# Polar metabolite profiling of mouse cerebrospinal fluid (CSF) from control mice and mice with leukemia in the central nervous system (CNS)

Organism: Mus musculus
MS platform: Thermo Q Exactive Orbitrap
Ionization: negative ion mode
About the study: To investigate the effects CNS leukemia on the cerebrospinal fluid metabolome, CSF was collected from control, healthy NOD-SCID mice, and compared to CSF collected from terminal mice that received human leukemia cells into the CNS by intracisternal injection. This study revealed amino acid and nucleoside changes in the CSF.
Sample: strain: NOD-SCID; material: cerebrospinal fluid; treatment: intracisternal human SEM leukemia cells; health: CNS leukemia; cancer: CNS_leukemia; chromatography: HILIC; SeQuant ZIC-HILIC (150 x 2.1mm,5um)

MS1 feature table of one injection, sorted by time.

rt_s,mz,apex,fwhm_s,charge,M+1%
1056,880.696,5.3e5,19,-,-
1056,409.358,5.1e5,20,-,-
1056,188.956,5.1e5,22,-,-
1056,924.684,4.6e5,16,-,-
1056,122.972,4.0e5,11,-,-
1058,567.803,1.5e6,16,-,-
1058,145.014,9.6e5,5,-,-
1058,418.841,8.9e5,19,-,-
1058,500.825,8.7e5,19,-,-
1058,774.732,5.6e5,16,-,-
1058,245.909,4.0e5,25,-,-
1059,461.838,9.8e5,15,-,-
1059,105.019,4.2e6,6,-,-
1059,375.870,3.9e6,20,-,-
1059,734.738,1.8e6,16,-,-
1059,129.019,1.7e6,6,-,-
1059,246.904,1.3e6,21,-,-
1059,162.954,9.7e5,13,-,-
1059,578.774,7.4e5,17,-,-
1059,288.896,6.9e5,22,-,-
1059,342.884,6.4e5,21,-,-
1059,648.769,4.0e5,13,1,36
1060,363.860,7.1e5,19,-,-
1060,469.825,4.2e5,15,-,-
1061,668.765,9.5e5,19,-,-
1061,260.952,5.0e5,20,-,-
1061,681.757,4.5e5,14,-,-
1061,376.371,4.5e5,14,-,-
1062,644.747,6.4e5,19,-,-
1062,284.899,1.5e6,23,-,-
1062,538.780,9.6e5,18,-,-
1062,856.679,5.8e5,21,-,-
1062,302.891,4.7e5,17,-,-
1062,750.714,4.2e5,16,-,-
1064,138.942,3.1e6,13,-,-
1064,89.024,2.5e6,10,-,-
1064,257.982,2.5e6,3,1,9
1064,312.876,9.6e5,24,-,-
1064,109.041,8.8e5,67,-,-
1064,152.989,7.7e5,8,-,-
